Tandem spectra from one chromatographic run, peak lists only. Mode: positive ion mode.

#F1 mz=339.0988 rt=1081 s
mz | 91.046 | 105.062 | 237.069 | 279.078 | 307.073 | 308.074 | 309.069 | 339.102
INTENSITY | 3 | 2 | 2 | 9 | 100 | 19 | 2 | 10

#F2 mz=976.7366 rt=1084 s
mz | 304.723 | 414.124 | 416.198 | 440.312 | 443.153 | 454.238 | 467.203 | 488.209 | 492.367 | 493.392 | 497.221 | 506.248 | 514.357 | 515.359 | 521.209 | 530.338 | 557.393 | 558.397 | 559.088 | 559.405 | 560.389 | 561.407 | 584.346 | 728.299
INTENSITY | 3 | 3 | 3 | 3 | 3 | 2 | 3 | 3 | 7 | 4 | 2 | 4 | 27 | 9 | 2 | 2 | 92 | 100 | 3 | 32 | 7 | 2 | 2 | 2

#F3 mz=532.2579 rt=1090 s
mz | 102.088 | 106.062 | 130.060 | 265.125 | 374.162 | 375.170 | 376.170 | 392.175 | 393.183 | 394.184 | 395.198 | 497.391 | 499.387 | 514.214 | 515.401 | 516.389 | 517.403 | 518.407 | 530.319
INTENSITY | 4 | 2 | 4 | 6 | 11 | 16 | 4 | 33 | 100 | 25 | 4 | 2 | 38 | 3 | 3 | 4 | 21 | 2 | 6

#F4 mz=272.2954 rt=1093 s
mz | 91.007 | 95.079 | 96.086 | 96.946 | 103.055 | 108.084 | 109.099 | 115.050 | 119.087 | 122.065 | 123.095 | 124.079 | 133.067 | 134.050 | 165.102 | 257.082 | 270.066 | 270.319 | 272.295
INTENSITY | 1 | 10 | 5 | 2 | 4 | 3 | 5 | 3 | 3 | 3 | 5 | 2 | 4 | 2 | 3 | 3 | 1 | 2 | 100

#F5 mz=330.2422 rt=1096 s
mz | 91.043 | 95.013 | 103.056 | 105.071 | 111.071 | 115.115 | 125.092 | 132.045 | 155.066 | 254.159 | 255.093 | 263.100 | 268.263 | 276.124 | 282.106 | 283.115 | 284.102 | 285.129 | 286.057 | 290.255 | 295.124 | 295.194 | 312.169 | 313.123 | 313.269 | 316.323 | 328.195 | 330.244
INTENSITY | 1 | 2 | 1 | 5 | 1 | 1 | 2 | 4 | 2 | 2 | 1 | 2 | 2 | 2 | 2 | 5 | 2 | 2 | 1 | 4 | 2 | 2 | 4 | 11 | 1 | 2 | 2 | 100

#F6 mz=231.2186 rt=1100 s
mz | 92.056 | 95.086 | 104.042 | 105.063 | 109.099 | 115.067 | 118.060 | 119.060 | 121.010 | 122.105 | 130.050 | 131.081 | 142.059
INTENSITY | 46 | 59 | 44 | 27 | 49 | 100 | 39 | 39 | 49 | 32 | 36 | 32 | 22

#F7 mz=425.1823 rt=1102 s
mz | 91.054 | 96.041 | 104.043 | 106.062 | 109.094 | 124.042 | 128.062 | 158.063 | 245.098 | 255.165 | 256.201 | 277.087 | 282.148 | 285.109 | 285.244 | 286.101 | 286.238 | 287.134 | 323.134 | 355.288 | 373.289 | 387.201 | 393.377 | 405.325 | 408.209 | 409.194 | 409.271 | 423.292
INTENSITY | 35 | 23 | 22 | 33 | 24 | 25 | 22 | 24 | 22 | 22 | 22 | 21 | 22 | 100 | 42 | 51 | 38 | 28 | 23 | 64 | 45 | 28 | 25 | 23 | 95 | 40 | 35 | 43

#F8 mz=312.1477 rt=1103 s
mz | 105.035 | 140.049 | 167.059 | 266.129 | 267.132 | 268.257 | 295.060 | 296.064 | 296.284
INTENSITY | 3 | 8 | 9 | 100 | 20 | 3 | 34 | 5 | 2

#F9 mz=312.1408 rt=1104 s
mz | 140.052 | 167.065 | 266.129 | 267.132 | 295.061 | 296.063
INTENSITY | 12 | 7 | 100 | 17 | 24 | 3

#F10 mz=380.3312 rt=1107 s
mz | 98.093 | 99.097 | 105.068 | 107.083 | 109.100 | 126.126 | 133.101 | 364.297 | 365.305 | 378.312 | 380.333
INTENSITY | 19 | 1 | 1 | 1 | 1 | 1 | 1 | 2 | 1 | 1 | 100

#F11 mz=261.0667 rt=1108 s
mz | 96.973 | 103.050 | 104.088 | 105.028 | 106.063 | 107.086 | 109.975 | 116.085 | 120.060 | 126.034 | 127.944 | 153.101 | 252.089
INTENSITY | 4 | 22 | 13 | 32 | 100 | 20 | 6 | 12 | 7 | 19 | 5 | 11 | 13

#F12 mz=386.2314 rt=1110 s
mz | 98.990 | 106.067 | 107.065 | 109.094 | 111.060 | 121.065 | 147.115 | 169.079 | 263.179 | 265.190 | 275.193 | 289.202 | 298.099 | 313.182 | 316.116 | 326.095 | 330.201 | 340.204 | 354.175 | 366.194 | 367.142 | 369.288 | 370.323 | 372.148 | 383.307 | 384.265 | 384.386 | 386.231
INTENSITY | 5 | 45 | 3 | 3 | 11 | 4 | 4 | 3 | 3 | 3 | 4 | 4 | 7 | 4 | 56 | 4 | 12 | 3 | 9 | 4 | 6 | 7 | 18 | 20 | 4 | 25 | 3 | 100

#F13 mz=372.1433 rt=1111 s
mz | 91.048 | 92.044 | 95.010 | 105.077 | 106.062 | 108.059 | 111.071 | 132.043 | 133.101 | 144.075 | 213.047 | 298.196 | 316.120 | 317.113 | 317.225 | 320.226 | 330.133 | 336.257 | 339.093 | 340.129 | 343.096 | 353.109 | 354.183 | 355.262 | 356.266 | 358.810 | 370.123 | 370.263
INTENSITY | 17 | 10 | 23 | 14 | 25 | 22 | 14 | 10 | 13 | 13 | 13 | 10 | 17 | 38 | 12 | 11 | 14 | 13 | 14 | 15 | 11 | 18 | 13 | 100 | 14 | 11 | 15 | 26

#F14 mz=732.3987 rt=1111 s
mz | 315.074 | 316.073 | 316.207 | 316.323 | 317.135 | 317.326 | 325.182 | 344.225 | 355.247 | 359.212 | 389.137 | 394.127 | 409.186 | 410.191 | 411.225 | 417.290 | 419.325 | 436.181 | 438.208 | 440.317 | 441.318 | 442.173 | 442.331 | 577.349 | 593.277 | 716.403 | 730.299 | 730.408
INTENSITY | 60 | 11 | 4 | 38 | 5 | 8 | 4 | 4 | 5 | 6 | 4 | 5 | 4 | 3 | 3 | 3 | 3 | 3 | 6 | 100 | 32 | 3 | 8 | 4 | 3 | 3 | 3 | 5

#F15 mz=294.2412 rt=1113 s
mz | 93.038 | 95.079 | 96.078 | 97.061 | 105.071 | 106.063 | 107.079 | 109.064 | 119.082 | 121.027 | 122.032 | 123.101 | 124.112 | 128.047 | 147.069 | 149.025 | 177.055 | 205.071 | 251.082 | 252.082 | 252.234 | 253.228 | 261.063 | 262.069 | 264.106 | 277.134 | 279.076 | 280.079
INTENSITY | 4 | 10 | 7 | 8 | 10 | 27 | 5 | 6 | 7 | 51 | 11 | 4 | 11 | 4 | 4 | 51 | 4 | 9 | 36 | 7 | 16 | 5 | 10 | 4 | 4 | 6 | 100 | 34

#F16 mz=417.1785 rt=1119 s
mz | 128.049 | 146.059 | 259.086 | 260.095 | 277.098 | 278.099 | 382.307 | 415.264
INTENSITY | 12 | 11 | 30 | 8 | 100 | 21 | 2 | 4

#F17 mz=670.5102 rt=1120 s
mz | 105.059 | 153.097 | 154.089 | 271.136 | 272.302 | 277.117 | 312.156 | 317.144 | 346.109 | 351.146 | 353.131 | 359.176 | 380.316 | 381.318 | 399.200 | 415.281 | 439.354 | 440.327 | 445.460 | 482.412 | 483.361 | 489.279 | 500.421 | 501.419 | 562.872 | 611.228 | 668.374 | 670.511
INTENSITY | 2 | 2 | 4 | 2 | 2 | 2 | 2 | 3 | 2 | 3 | 2 | 2 | 5 | 3 | 2 | 2 | 3 | 3 | 2 | 2 | 3 | 3 | 4 | 2 | 2 | 2 | 4 | 100

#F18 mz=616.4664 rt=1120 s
mz | 105.062 | 117.090 | 272.289 | 291.217 | 292.166 | 307.157 | 328.130 | 349.262 | 351.147 | 357.187 | 361.124 | 375.169 | 390.121 | 391.133 | 394.158 | 450.139 | 457.215 | 459.226 | 461.221 | 468.150 | 475.244 | 597.238 | 599.440 | 600.203 | 600.437 | 601.302 | 613.490 | 614.420
INTENSITY | 38 | 39 | 20 | 60 | 19 | 31 | 34 | 25 | 26 | 23 | 21 | 20 | 26 | 20 | 19 | 31 | 30 | 62 | 19 | 66 | 19 | 21 | 100 | 24 | 26 | 23 | 28 | 50

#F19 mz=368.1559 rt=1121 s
mz | 97.060 | 105.062 | 106.061 | 107.085 | 119.090 | 120.074 | 121.098 | 146.051 | 255.093 | 268.262 | 273.111 | 286.114 | 290.155 | 294.241 | 322.154 | 323.180 | 330.162 | 332.287 | 335.234 | 348.250 | 349.097 | 349.240 | 350.203 | 351.198 | 352.234 | 353.124 | 366.172 | 368.156
INTENSITY | 8 | 10 | 8 | 8 | 9 | 9 | 12 | 9 | 16 | 64 | 12 | 9 | 8 | 8 | 100 | 9 | 8 | 13 | 13 | 11 | 9 | 8 | 17 | 8 | 15 | 10 | 89 | 48

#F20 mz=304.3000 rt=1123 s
mz | 91.050 | 92.052 | 106.065 | 148.076 | 287.214 | 290.174 | 304.300
INTENSITY | 16 | 2 | 41 | 3 | 1 | 2 | 100

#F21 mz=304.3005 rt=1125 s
mz | 91.050 | 92.054 | 106.064 | 148.078 | 287.212 | 290.175 | 304.301
INTENSITY | 21 | 3 | 45 | 3 | 2 | 1 | 100

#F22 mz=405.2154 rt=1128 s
mz | 106.065 | 107.068 | 118.064 | 128.048 | 263.118 | 265.134 | 266.137
INTENSITY | 100 | 13 | 11 | 4 | 3 | 39 | 7

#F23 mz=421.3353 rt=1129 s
mz | 91.050 | 105.072 | 107.086 | 115.071 | 133.100 | 143.092 | 271.165 | 276.223 | 277.217 | 307.243 | 308.256 | 325.255 | 335.237 | 336.241 | 353.247 | 354.251 | 355.260 | 362.305 | 367.261 | 368.265 | 371.259 | 372.274 | 385.272 | 386.278 | 389.268 | 390.273 | 403.296 | 421.339
INTENSITY | 5 | 10 | 11 | 3 | 10 | 4 | 5 | 4 | 19 | 23 | 5 | 5 | 44 | 9 | 100 | 26 | 6 | 8 | 41 | 6 | 21 | 5 | 34 | 6 | 9 | 3 | 6 | 82

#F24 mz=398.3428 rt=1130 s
mz | 98.085 | 103.062 | 106.066 | 109.096 | 110.060 | 116.052 | 118.058 | 160.083 | 167.071 | 253.195 | 261.304 | 262.161 | 263.074 | 276.161 | 281.224 | 296.132 | 317.185 | 320.122 | 324.186 | 334.208 | 351.154 | 355.203 | 364.277 | 366.811 | 380.260 | 396.215 | 396.321 | 398.339
INTENSITY | 9 | 8 | 30 | 9 | 68 | 9 | 10 | 8 | 8 | 8 | 9 | 11 | 9 | 9 | 9 | 8 | 10 | 9 | 9 | 9 | 14 | 13 | 8 | 8 | 17 | 11 | 48 | 100

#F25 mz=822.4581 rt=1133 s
mz | 145.114 | 262.082 | 263.085 | 265.132 | 266.138 | 282.108 | 285.244 | 288.108 | 289.100 | 298.095 | 328.261 | 335.220 | 367.252 | 400.237 | 402.166 | 403.173 | 404.221 | 405.229 | 417.216 | 425.195 | 431.269 | 443.266 | 444.277 | 445.196 | 451.173 | 473.323 | 519.250 | 579.223
INTENSITY | 3 | 25 | 12 | 40 | 8 | 3 | 3 | 3 | 4 | 3 | 3 | 3 | 4 | 3 | 100 | 60 | 8 | 17 | 3 | 6 | 3 | 13 | 10 | 5 | 3 | 5 | 3 | 4

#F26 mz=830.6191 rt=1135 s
mz | 299.080 | 321.254 | 335.250 | 341.275 | 345.168 | 353.259 | 355.251 | 359.216 | 369.090 | 371.078 | 393.311 | 403.292 | 410.340 | 411.329 | 413.211 | 414.365 | 415.242 | 417.161 | 421.300 | 422.298 | 423.297 | 425.177 | 438.179 | 438.321 | 439.341 | 440.327 | 443.281 | 815.411
INTENSITY | 30 | 21 | 24 | 24 | 24 | 39 | 23 | 21 | 21 | 24 | 25 | 34 | 38 | 53 | 24 | 23 | 24 | 24 | 100 | 52 | 32 | 53 | 25 | 93 | 28 | 48 | 26 | 28

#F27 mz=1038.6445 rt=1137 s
mz | 300.172 | 355.218 | 371.207 | 381.257 | 399.249 | 400.252 | 409.283 | 442.267 | 443.266 | 470.277 | 477.257 | 527.286 | 541.322 | 551.353 | 605.254 | 617.426 | 618.257 | 618.427 | 619.430 | 620.440 | 640.389 | 1038.635
INTENSITY | 3 | 2 | 5 | 2 | 3 | 3 | 3 | 2 | 2 | 3 | 2 | 2 | 4 | 3 | 2 | 100 | 3 | 59 | 12 | 5 | 2 | 31

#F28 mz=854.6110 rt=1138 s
mz | 107.061 | 280.142 | 298.192 | 307.238 | 308.133 | 323.271 | 325.247 | 335.239 | 336.248 | 343.244 | 353.247 | 354.238 | 385.267 | 389.245 | 390.272 | 404.277 | 416.328 | 420.166 | 421.297 | 422.297 | 423.202 | 424.204 | 434.321 | 436.325 | 448.274 | 456.281 | 478.244 | 515.305
INTENSITY | 8 | 48 | 10 | 16 | 25 | 10 | 10 | 34 | 9 | 8 | 47 | 10 | 26 | 8 | 13 | 10 | 16 | 12 | 100 | 82 | 42 | 21 | 11 | 11 | 12 | 10 | 13 | 8

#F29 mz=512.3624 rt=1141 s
mz | 99.076 | 105.067 | 106.071 | 107.079 | 142.065 | 281.222 | 318.188 | 323.274 | 341.278 | 353.253 | 374.129 | 375.195 | 376.196 | 399.239 | 416.315 | 439.283 | 440.289 | 441.300 | 442.298 | 457.326 | 458.302 | 459.311 | 460.314 | 461.310 | 476.234 | 494.255 | 495.353 | 510.281
INTENSITY | 3 | 9 | 4 | 5 | 3 | 6 | 4 | 20 | 11 | 3 | 3 | 3 | 3 | 3 | 7 | 16 | 12 | 100 | 23 | 4 | 5 | 67 | 19 | 6 | 3 | 4 | 3 | 5

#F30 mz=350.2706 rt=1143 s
mz | 95.082 | 103.050 | 105.047 | 106.066 | 110.064 | 117.069 | 122.059 | 123.120 | 128.055 | 136.073 | 143.084 | 182.105 | 281.227 | 288.083 | 289.184 | 296.120 | 298.139 | 299.216 | 300.242 | 306.103 | 310.131 | 316.238 | 321.083 | 332.125 | 334.234 | 348.094 | 348.273 | 350.270
INTENSITY | 2 | 1 | 2 | 4 | 8 | 1 | 2 | 2 | 2 | 1 | 2 | 1 | 11 | 1 | 1 | 2 | 1 | 3 | 2 | 2 | 1 | 1 | 1 | 1 | 2 | 1 | 3 | 100

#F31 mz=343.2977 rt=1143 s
mz | 94.062 | 98.989 | 99.073 | 100.074 | 105.066 | 106.079 | 107.077 | 109.095 | 119.085 | 126.103 | 131.075 | 146.059 | 158.102 | 270.273 | 281.194 | 282.284 | 286.139 | 288.154 | 292.205 | 297.099 | 301.183 | 308.227 | 309.152 | 324.139 | 326.178 | 327.249 | 341.278 | 343.294
INTENSITY | 9 | 12 | 8 | 9 | 18 | 10 | 27 | 16 | 15 | 8 | 12 | 11 | 8 | 10 | 8 | 8 | 16 | 27 | 10 | 9 | 8 | 9 | 9 | 11 | 13 | 8 | 22 | 100

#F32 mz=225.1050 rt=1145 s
mz | 98.004 | 103.074 | 105.061 | 108.040 | 113.037 | 115.053 | 115.138 | 116.061 | 124.075 | 129.058 | 133.075 | 140.045 | 141.061 | 142.055 | 151.123 | 152.058 | 164.962 | 167.054 | 168.062 | 205.066 | 217.961 | 225.102
INTENSITY | 8 | 6 | 4 | 11 | 16 | 100 | 3 | 15 | 8 | 7 | 12 | 44 | 26 | 10 | 10 | 18 | 4 | 12 | 22 | 6 | 5 | 15

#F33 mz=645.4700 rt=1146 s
mz | 118.086 | 154.083 | 185.045 | 269.121 | 270.164 | 271.147 | 296.285 | 297.216 | 316.182 | 331.157 | 336.143 | 339.106 | 355.116 | 367.306 | 384.324 | 413.273 | 452.178 | 483.216 | 485.315 | 498.238 | 609.259 | 627.340 | 627.497 | 630.376 | 642.486 | 643.227 | 643.484 | 645.479
INTENSITY | 6 | 5 | 3 | 4 | 4 | 4 | 4 | 3 | 4 | 3 | 8 | 4 | 5 | 4 | 4 | 3 | 5 | 5 | 5 | 5 | 3 | 4 | 4 | 5 | 6 | 6 | 7 | 100

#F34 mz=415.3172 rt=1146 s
mz | 91.055 | 95.083 | 105.069 | 106.065 | 107.089 | 119.080 | 120.056 | 128.050 | 135.075 | 145.107 | 146.067 | 258.108 | 259.085 | 260.097 | 277.099 | 278.108 | 286.172 | 327.157 | 342.285 | 361.303 | 366.134 | 380.196 | 382.308 | 396.256 | 397.295 | 413.282 | 415.318
INTENSITY | 3 | 2 | 5 | 3 | 2 | 4 | 3 | 11 | 3 | 2 | 11 | 2 | 26 | 2 | 100 | 5 | 2 | 3 | 6 | 2 | 2 | 2 | 2 | 3 | 2 | 2 | 71

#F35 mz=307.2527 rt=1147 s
mz | 91.056 | 93.026 | 95.077 | 98.091 | 99.043 | 105.037 | 106.064 | 107.065 | 110.048 | 116.080 | 117.063 | 121.038 | 135.052 | 148.066 | 149.017 | 160.076 | 243.117 | 252.003 | 260.128 | 261.125 | 267.159 | 269.100 | 274.124 | 275.146 | 287.115 | 288.117 | 289.088 | 305.166
INTENSITY | 13 | 7 | 12 | 7 | 6 | 7 | 100 | 15 | 7 | 6 | 6 | 8 | 7 | 7 | 17 | 6 | 7 | 5 | 13 | 9 | 6 | 7 | 8 | 5 | 7 | 11 | 10 | 7

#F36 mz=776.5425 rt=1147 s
mz | 115.081 | 261.101 | 286.110 | 295.089 | 300.080 | 334.306 | 345.162 | 368.110 | 372.363 | 386.275 | 391.221 | 414.280 | 423.155 | 426.233 | 439.137 | 441.307 | 444.240 | 454.282 | 455.303 | 470.214 | 489.325 | 494.203 | 624.170 | 639.249 | 730.619 | 735.468 | 759.477 | 774.299
INTENSITY | 49 | 43 | 51 | 43 | 54 | 45 | 72 | 73 | 42 | 51 | 76 | 54 | 43 | 42 | 47 | 53 | 45 | 69 | 100 | 61 | 45 | 58 | 43 | 55 | 45 | 42 | 67 | 46

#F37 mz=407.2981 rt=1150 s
mz | 46.998 | 105.058 | 121.110 | 124.996 | 131.085 | 263.211 | 284.164 | 285.228 | 289.108 | 303.153 | 322.203 | 331.092 | 336.056 | 336.271 | 345.241 | 352.237 | 353.250 | 354.164 | 355.259 | 356.137 | 356.273 | 357.285 | 370.301 | 371.266 | 373.275 | 388.135 | 392.218 | 405.278
INTENSITY | 40 | 44 | 71 | 48 | 40 | 42 | 43 | 44 | 48 | 49 | 49 | 42 | 40 | 45 | 44 | 47 | 100 | 52 | 74 | 40 | 73 | 57 | 100 | 54 | 73 | 42 | 41 | 50

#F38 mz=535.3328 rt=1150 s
mz | 105.069 | 106.073 | 107.044 | 112.105 | 117.080 | 118.058 | 119.074 | 142.077 | 151.083 | 269.166 | 323.262 | 327.120 | 332.134 | 361.238 | 362.172 | 365.329 | 383.162 | 383.348 | 384.335 | 395.190 | 397.240 | 414.109 | 481.323 | 499.363 | 500.384 | 517.397 | 532.370 | 533.249
INTENSITY | 100 | 36 | 27 | 15 | 16 | 19 | 15 | 15 | 23 | 23 | 15 | 21 | 19 | 17 | 16 | 34 | 15 | 27 | 30 | 21 | 18 | 23 | 40 | 36 | 23 | 36 | 23 | 61

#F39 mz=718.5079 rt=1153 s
mz | 154.094 | 266.160 | 287.162 | 294.130 | 308.127 | 309.116 | 341.277 | 342.117 | 360.167 | 361.088 | 362.152 | 380.209 | 388.230 | 410.196 | 414.266 | 430.313 | 436.287 | 437.277 | 557.397 | 569.275 | 577.180 | 700.442 | 703.386 | 715.340 | 715.471 | 716.350 | 716.544 | 718.512
INTENSITY | 3 | 3 | 3 | 3 | 3 | 4 | 4 | 3 | 5 | 3 | 3 | 6 | 3 | 4 | 4 | 3 | 4 | 3 | 9 | 3 | 3 | 3 | 3 | 3 | 3 | 4 | 6 | 100

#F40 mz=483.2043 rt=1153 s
mz | 96.040 | 105.071 | 117.067 | 301.222 | 310.121 | 313.134 | 314.075 | 325.120 | 340.138 | 349.142 | 350.145 | 351.152 | 352.149 | 355.186 | 364.174 | 365.176 | 366.181 | 379.195 | 395.324 | 409.161 | 413.312 | 423.182 | 424.197 | 444.301 | 465.213 | 468.296 | 481.219 | 483.204
INTENSITY | 17 | 6 | 3 | 3 | 3 | 3 | 3 | 3 | 4 | 5 | 19 | 22 | 3 | 4 | 8 | 31 | 8 | 5 | 4 | 7 | 6 | 9 | 14 | 3 | 6 | 5 | 4 | 100

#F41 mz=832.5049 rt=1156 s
mz | 105.070 | 115.068 | 167.047 | 268.083 | 285.125 | 301.067 | 319.044 | 355.283 | 363.159 | 366.198 | 381.237 | 385.162 | 423.182 | 425.207 | 426.368 | 430.104 | 441.164 | 457.183 | 550.279 | 596.438 | 657.179 | 671.276 | 684.204 | 783.304 | 802.344 | 817.305 | 817.492 | 832.514
INTENSITY | 100 | 34 | 31 | 31 | 44 | 38 | 34 | 29 | 30 | 43 | 40 | 28 | 34 | 38 | 31 | 36 | 34 | 29 | 32 | 38 | 39 | 28 | 28 | 29 | 34 | 35 | 50 | 76

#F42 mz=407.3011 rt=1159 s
mz | 93.058 | 103.050 | 107.070 | 115.070 | 120.073 | 255.101 | 265.106 | 266.084 | 267.109 | 301.091 | 305.046 | 305.121 | 335.132 | 337.247 | 339.264 | 341.272 | 342.173 | 346.173 | 346.270 | 355.273 | 365.058 | 373.281 | 374.129 | 388.259 | 391.159 | 392.197 | 405.143 | 405.287
INTENSITY | 41 | 38 | 54 | 56 | 38 | 53 | 53 | 44 | 39 | 42 | 49 | 41 | 38 | 62 | 59 | 46 | 40 | 70 | 45 | 91 | 40 | 77 | 56 | 65 | 44 | 46 | 100 | 50

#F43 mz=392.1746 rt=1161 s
mz | 103.053 | 105.074 | 106.063 | 107.077 | 109.094 | 110.053 | 115.056 | 121.102 | 130.064 | 231.100 | 263.128 | 270.131 | 319.191 | 341.288 | 342.122 | 343.123 | 344.124 | 345.116 | 346.129 | 357.287 | 358.144 | 358.241 | 359.295 | 360.149 | 361.151 | 362.149 | 377.302 | 392.175
INTENSITY | 4 | 3 | 4 | 4 | 4 | 2 | 3 | 2 | 14 | 3 | 6 | 3 | 3 | 21 | 6 | 8 | 6 | 6 | 2 | 3 | 5 | 3 | 31 | 100 | 27 | 3 | 7 | 82

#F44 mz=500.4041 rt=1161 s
mz | 98.093 | 100.072 | 105.069 | 106.064 | 110.059 | 111.048 | 117.068 | 118.082 | 126.085 | 154.087 | 262.171 | 330.168 | 338.105 | 341.131 | 356.322 | 359.149 | 359.281 | 362.196 | 363.203 | 442.196 | 461.248 | 468.256 | 482.392 | 483.380 | 484.390 | 497.886 | 498.247 | 500.406
INTENSITY | 1 | 3 | 1 | 2 | 2 | 1 | 1 | 3 | 2 | 3 | 1 | 7 | 1 | 1 | 1 | 3 | 1 | 17 | 2 | 1 | 1 | 1 | 6 | 7 | 1 | 1 | 1 | 100

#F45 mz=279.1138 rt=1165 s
mz | 89.044 | 91.054 | 93.066 | 95.082 | 96.078 | 105.026 | 105.083 | 111.043 | 115.059 | 116.050 | 117.078 | 118.079 | 126.023 | 128.039 | 131.083 | 134.035 | 137.068 | 233.115 | 260.112 | 260.932 | 261.095 | 261.201 | 262.107 | 262.986 | 263.997 | 264.976 | 277.011 | 277.149
INTENSITY | 17 | 19 | 14 | 17 | 18 | 12 | 18 | 26 | 20 | 19 | 20 | 40 | 21 | 17 | 15 | 20 | 10 | 15 | 14 | 10 | 100 | 27 | 30 | 10 | 17 | 10 | 16 | 14

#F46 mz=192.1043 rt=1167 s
mz | 91.050 | 92.048 | 103.050 | 104.060 | 105.089 | 106.066 | 107.104 | 115.055 | 119.095 | 120.097 | 132.079 | 133.076 | 172.017
INTENSITY | 100 | 35 | 23 | 16 | 58 | 56 | 62 | 33 | 32 | 39 | 87 | 35 | 39

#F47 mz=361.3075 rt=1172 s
mz | 91.051 | 93.068 | 95.083 | 103.054 | 105.070 | 106.074 | 107.085 | 109.099 | 119.082 | 121.100 | 123.111 | 133.099 | 135.116 | 140.050 | 167.061 | 185.070 | 287.242 | 314.129 | 315.133 | 316.137 | 325.289 | 326.292 | 341.283 | 343.300 | 344.128 | 344.305 | 345.134 | 361.313
INTENSITY | 5 | 5 | 5 | 5 | 14 | 4 | 12 | 4 | 6 | 6 | 4 | 6 | 4 | 3 | 7 | 4 | 3 | 100 | 23 | 5 | 11 | 4 | 3 | 93 | 8 | 31 | 8 | 4

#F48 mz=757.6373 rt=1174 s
mz | 95.086 | 109.099 | 111.070 | 121.100 | 175.148 | 281.132 | 299.118 | 325.294 | 338.233 | 343.296 | 344.300 | 345.335 | 360.132 | 361.157 | 361.311 | 362.311 | 368.190 | 369.657 | 374.254 | 377.305 | 379.186 | 382.116 | 399.180 | 401.285 | 409.252 | 434.229 | 609.222 | 755.296
INTENSITY | 4 | 7 | 3 | 6 | 3 | 3 | 3 | 8 | 3 | 100 | 28 | 3 | 5 | 3 | 74 | 18 | 3 | 5 | 3 | 4 | 3 | 9 | 3 | 3 | 3 | 3 | 3 | 4

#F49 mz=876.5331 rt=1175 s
mz | 119.082 | 132.086 | 298.205 | 341.175 | 341.288 | 354.206 | 357.173 | 374.179 | 389.060 | 396.186 | 397.301 | 403.162 | 418.129 | 435.179 | 451.190 | 460.257 | 467.293 | 479.247 | 484.324 | 487.128 | 496.231 | 515.249 | 521.165 | 636.892 | 669.438 | 702.342 | 860.486 | 861.522
INTENSITY | 94 | 71 | 62 | 72 | 65 | 69 | 75 | 75 | 62 | 71 | 74 | 62 | 82 | 66 | 63 | 74 | 71 | 65 | 66 | 63 | 66 | 62 | 68 | 89 | 66 | 63 | 85 | 100

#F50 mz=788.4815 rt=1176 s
mz | 103.049 | 105.071 | 106.080 | 119.045 | 121.069 | 122.064 | 130.071 | 254.095 | 266.163 | 270.031 | 314.130 | 336.154 | 339.262 | 358.208 | 373.129 | 413.258 | 418.245 | 428.750 | 431.315 | 434.152 | 443.319 | 450.186 | 477.161 | 485.279 | 771.457 | 772.455 | 774.456 | 788.478
INTENSITY | 4 | 23 | 4 | 3 | 8 | 4 | 3 | 3 | 3 | 2 | 2 | 3 | 3 | 6 | 2 | 4 | 3 | 3 | 3 | 3 | 3 | 2 | 3 | 3 | 17 | 18 | 4 | 100

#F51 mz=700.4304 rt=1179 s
mz | 105.069 | 121.062 | 131.070 | 133.082 | 267.178 | 269.153 | 271.137 | 309.192 | 331.191 | 353.217 | 357.214 | 398.321 | 401.218 | 413.256 | 415.235 | 441.276 | 489.304 | 507.281 | 526.199 | 563.492 | 579.326 | 580.326 | 595.346 | 683.400 | 684.400 | 685.416 | 698.458 | 700.428
INTENSITY | 52 | 18 | 5 | 6 | 4 | 11 | 3 | 10 | 4 | 4 | 5 | 4 | 4 | 4 | 4 | 3 | 4 | 3 | 4 | 4 | 8 | 7 | 5 | 49 | 32 | 5 | 5 | 100

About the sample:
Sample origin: Bacillus tequilensis
MS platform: micrOTOF-Q II
Preparation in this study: Cultivation in A1 liquid medium, ethyl acetate extraction, LC-MS on micrOTOF-Q II.
Study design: Marine bacteria isolated from Brazilian waters were grown in A1 liquid medium and extracted with ethyl acetate. The design compares different isolates against a medium-only control.
Run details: extract: ethyl acetate; material: bacterial culture extract; medium: A1 liquid medium; strain: BRB-191; method: micrOTOF-Q II
Project: Marine Bacteria from Sao / Brazil
